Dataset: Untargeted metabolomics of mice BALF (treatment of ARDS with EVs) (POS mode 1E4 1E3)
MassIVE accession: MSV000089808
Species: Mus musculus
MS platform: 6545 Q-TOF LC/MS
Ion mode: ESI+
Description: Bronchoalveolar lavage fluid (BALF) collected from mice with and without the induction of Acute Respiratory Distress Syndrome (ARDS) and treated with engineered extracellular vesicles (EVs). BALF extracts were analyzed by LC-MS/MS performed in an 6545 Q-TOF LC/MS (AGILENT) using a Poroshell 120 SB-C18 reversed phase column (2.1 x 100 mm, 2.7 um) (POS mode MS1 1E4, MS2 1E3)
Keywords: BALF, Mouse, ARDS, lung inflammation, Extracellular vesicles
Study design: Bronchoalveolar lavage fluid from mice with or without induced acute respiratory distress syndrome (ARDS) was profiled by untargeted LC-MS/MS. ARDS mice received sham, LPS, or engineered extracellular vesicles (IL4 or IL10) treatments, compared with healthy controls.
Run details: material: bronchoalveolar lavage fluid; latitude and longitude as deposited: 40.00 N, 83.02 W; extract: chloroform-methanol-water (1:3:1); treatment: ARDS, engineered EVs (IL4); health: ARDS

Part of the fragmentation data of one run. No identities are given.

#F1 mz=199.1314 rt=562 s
strong (>30%): 199.129
medium (5-30%): 84.956 120.987 136.983 150.963 150.999 176.918 197.048
weak (<5%): 100.083 103.943 103.968 137.060 151.054 168.206 180.917 181.157

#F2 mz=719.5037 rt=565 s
strong (>30%): 719.505
medium (5-30%): 593.747 634.953 655.075 659.906 709.027 717.339 717.633
weak (<5%): 323.142 337.146 339.206 422.263 595.809 604.980 621.780 662.697 704.094 709.105 709.322 711.576 713.187 713.827 716.858 717.464 717.490 717.760 717.825 718.003

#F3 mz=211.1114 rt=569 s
strong (>30%): 56.966 84.957 127.074 132.970 160.991 178.989 182.919 192.935
medium (5-30%): 132.901 132.986 133.022 133.094 134.969 137.096 147.006 167.055 167.099 172.930 192.986 193.067
weak (<5%): 56.995 127.130

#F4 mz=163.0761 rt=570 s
strong (>30%): 84.960 116.986 130.965 163.075
medium (5-30%): 131.069 145.044 147.037
weak (<5%): 86.973 131.012 131.953 144.995 145.017 145.942

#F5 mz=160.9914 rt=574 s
strong (>30%): 117.002
medium (5-30%): 56.942 56.966 68.982 96.939 97.004 101.009 160.989
weak (<5%): 83.084 84.962 116.962 117.059 138.962

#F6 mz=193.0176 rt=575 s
strong (>30%): 56.964 117.002 160.990
medium (5-30%): 105.028 121.063 131.015 145.025
weak (<5%): 56.943 56.992 67.053 84.954 98.973 100.991 142.948 143.983 161.160

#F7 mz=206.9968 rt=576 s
strong (>30%): 66.048 117.001 160.992
medium (5-30%): 58.958 66.063 68.985 97.101 109.062 113.963 126.968 142.986 144.929 148.958 156.965 163.019 164.028 193.051
weak (<5%): 58.985 66.091 66.099 133.022 161.056 161.152

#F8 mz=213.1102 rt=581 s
strong (>30%): 55.054 57.068 130.987 137.082 150.964 176.953 180.913 213.109
medium (5-30%): 123.078 132.950 163.038 167.003 182.154 209.159

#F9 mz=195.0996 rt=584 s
strong (>30%): 84.960 195.100
medium (5-30%): 114.986 129.931 136.048 148.959 149.002 162.936 163.074 167.067
weak (<5%): 105.069 149.048

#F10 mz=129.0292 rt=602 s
strong (>30%): 129.030
medium (5-30%): 84.961 97.003 100.933 109.024
weak (<5%): 56.940 74.950 74.961 79.014 85.024

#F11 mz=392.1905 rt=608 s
strong (>30%): 145.019 233.069 234.070 307.315 323.834 326.148 328.948 347.133 370.167
medium (5-30%): 60.081 73.026 140.141 189.046 197.078 223.059 259.087 274.826 277.095 278.843 296.840 307.350 314.033 348.154 348.668 365.151 370.665 376.204

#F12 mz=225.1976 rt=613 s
strong (>30%): 84.958 119.087 160.990 162.916 169.933 189.965 225.199
medium (5-30%): 121.094 139.003 139.109 147.002 155.118 164.972 172.933 172.995 175.016 181.058 192.941 196.986 206.889 207.023
weak (<5%): 109.024 162.956

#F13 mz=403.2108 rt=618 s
strong (>30%): 403.212
weak (<5%): 103.039 281.171 342.704 365.667 371.843 385.239 395.230 395.729

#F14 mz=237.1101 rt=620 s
strong (>30%): 237.111
medium (5-30%): 201.125 204.888
weak (<5%): 177.086 218.934 219.018 221.140 222.996

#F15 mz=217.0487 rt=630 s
strong (>30%): 84.957 127.003 139.044 166.997 180.972 181.935 184.939 185.028 198.886
medium (5-30%): 84.975 111.025 152.982 184.993
weak (<5%): 198.983

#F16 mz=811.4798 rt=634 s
strong (>30%): 811.491
medium (5-30%): 704.928 745.220 745.876 770.363 776.732 781.707 788.942 790.881 791.125 799.896 806.888 807.966 808.601 809.061 809.285 809.375 809.415 809.479 809.586 809.622 809.690 809.828

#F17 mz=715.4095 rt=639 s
strong (>30%): 715.409
medium (5-30%): 698.954 699.899 701.623 703.939 704.390 705.778 708.915 709.578 711.459 711.758 712.229 712.464 712.533 712.980 713.707 713.775
weak (<5%): 550.325 575.844 678.220 699.062 700.174 704.076 704.508 704.666 708.426 711.553 711.644 711.844 712.116 712.912 713.051

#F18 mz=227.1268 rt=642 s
strong (>30%): 84.957 132.010 134.942 162.939 176.948 182.980 195.096 198.905
medium (5-30%): 81.031 81.045 86.003 130.949 130.963 153.017 194.955 198.959 227.129

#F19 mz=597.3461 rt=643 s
strong (>30%): 597.347
medium (5-30%): 590.715 594.152 595.148 595.549 595.833
weak (<5%): 458.226 525.736 563.250 579.656 586.838 589.763 590.052 590.667 590.939 591.214 592.473 592.804 592.978 593.714 594.264 594.603 594.817 595.249 595.439 595.503

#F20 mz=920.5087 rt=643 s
strong (>30%): 920.509
medium (5-30%): 706.359 713.632 722.031 771.487 856.339 865.984 867.367 888.506 890.773 905.516 912.629 914.333 916.132 916.753 917.197 917.259 917.555 917.909 918.149 918.372 918.614 918.770 918.860
weak (<5%): 917.787

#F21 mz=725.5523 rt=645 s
strong (>30%): 725.554
medium (5-30%): 721.655 723.186
weak (<5%): 616.382 652.830 669.003 685.700 693.512 696.501 700.186 703.392 715.068 717.108 718.061 718.149 721.000 722.321 722.705 723.461 723.781 724.010

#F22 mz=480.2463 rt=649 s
strong (>30%): 100.987 221.138 233.068 384.744 414.210 450.749 458.231 458.726 480.246
medium (5-30%): 257.138 325.141 361.675 408.116 419.230 463.253
weak (<5%): 101.023 221.194 233.124 458.298 458.343 458.792

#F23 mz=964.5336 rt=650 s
strong (>30%): 964.532
medium (5-30%): 891.904 931.305 939.742 941.511 946.035 959.892 959.999 960.584 960.859 962.136 962.193 962.447 962.534 962.630
weak (<5%): 730.414 774.112 795.150 940.386 947.207 949.644 961.482 962.759

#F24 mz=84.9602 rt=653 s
strong (>30%): 56.965 84.960
medium (5-30%): 57.031
weak (<5%): 56.989

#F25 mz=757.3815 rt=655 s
strong (>30%): 757.384
medium (5-30%): 653.786 672.967 703.566 723.866 737.396 751.075 751.163 751.879 753.088 753.383 753.620 753.664 753.878 754.214 755.260 755.354 755.460 755.596 755.758 755.814

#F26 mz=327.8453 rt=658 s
strong (>30%): 64.007 89.061 174.073 240.112 271.134
medium (5-30%): 86.017 130.029 131.058 133.083 165.089 196.083 277.092 284.133 314.148 315.160
weak (<5%): 89.100 130.854 152.059 176.011

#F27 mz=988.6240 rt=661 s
strong (>30%): 988.621
medium (5-30%): 641.650 782.441 795.226 889.883 912.162 912.601 917.586 917.965 942.202 950.758 953.924 978.894 980.922 983.123 984.006 984.969 985.327 985.800 986.411 986.646 986.835 986.903 986.968 987.025 987.087

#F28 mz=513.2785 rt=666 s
strong (>30%): 513.277
weak (<5%): 122.065 133.084 445.099 505.289

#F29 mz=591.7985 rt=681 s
strong (>30%): 568.295 568.795
medium (5-30%): 81.034 233.070 458.225 458.731 546.280 569.294
weak (<5%): 55.055 79.053 83.051 95.049 99.071 107.087 132.087 145.016 151.072 189.044 193.122 277.096 278.099 300.182 303.115 321.123 365.153 414.195 436.213 436.720 449.219 449.270 480.241 494.242 524.267 546.782 568.398 585.854

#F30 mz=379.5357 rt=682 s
strong (>30%): 89.061 183.078 196.086 219.085 227.103 240.112 262.122 277.095 278.098 303.112 327.199 365.147
medium (5-30%): 69.974 102.043 132.030 133.086 144.076 145.020 177.113 189.046 233.066 284.138 321.121 364.858

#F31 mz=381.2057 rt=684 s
strong (>30%): 381.210
weak (<5%): 144.078 199.126 336.970 358.264 367.215 376.220

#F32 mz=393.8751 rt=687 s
strong (>30%): 393.876
weak (<5%): 67.015 71.049 89.058 111.041 116.984 132.053 134.089 175.053 189.047 196.085 204.082 218.094 219.081 233.071 240.113 241.005 261.118 262.119 278.101 284.139 364.860

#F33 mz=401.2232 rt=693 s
strong (>30%): 89.060 131.059 174.073
medium (5-30%): 64.007 102.069 117.092 130.046 133.087 146.135 152.057 177.109 218.100 233.059 262.126 277.094 306.152 394.715
weak (<5%): 73.062 108.033 131.101 134.090 153.063 189.037 196.085 321.118 328.163

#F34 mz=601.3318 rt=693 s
strong (>30%): 601.332
weak (<5%): 133.088 233.028 543.833 557.320 560.506 579.321 593.346 597.530 597.591 598.462

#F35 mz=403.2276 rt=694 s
strong (>30%): 403.227
weak (<5%): 89.056 133.085 188.103 221.074 221.119 264.800 265.162 288.980 309.696 396.896 397.222

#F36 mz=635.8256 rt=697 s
strong (>30%): 612.321 612.822 635.829
medium (5-30%): 498.189 613.327 631.395 631.559 632.444 632.901 633.178 634.157 634.307
weak (<5%): 79.054 105.070 179.101 364.197 374.669 503.831 561.251 597.839 605.385 605.861 612.924 625.316 632.065 632.551 632.973 633.016 633.995

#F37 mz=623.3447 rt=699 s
strong (>30%): 623.345
weak (<5%): 89.057 144.076 306.145 563.867 608.654 615.510 618.724 619.125 620.363 620.453 620.878

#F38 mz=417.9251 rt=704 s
strong (>30%): 417.925
medium (5-30%): 199.127 221.139 243.153
weak (<5%): 89.059 133.085 155.102 177.111 222.139 265.169 279.840 309.190 323.861 330.364 331.202 331.704 375.734 403.242

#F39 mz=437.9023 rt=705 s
strong (>30%): 437.900
medium (5-30%): 89.061
weak (<5%): 67.015 73.063 102.067 117.090 123.038 131.072 133.085 166.090 169.078 175.049 177.110 183.077 189.051 196.085 249.115 261.120 262.128 277.099 284.136 321.124 383.220 394.072 395.018 419.212 423.238 423.893

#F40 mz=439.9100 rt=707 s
strong (>30%): 89.059 111.042 439.906
medium (5-30%): 58.041 67.014 113.016 132.056 133.087 175.055 188.101 195.062 210.115 220.112 263.109 341.165
weak (<5%): 73.027 74.032 87.042 89.083 90.063 91.063 134.087 142.030 151.034 155.072 176.054 177.113 187.052 221.113 232.123 395.181 397.189 433.901
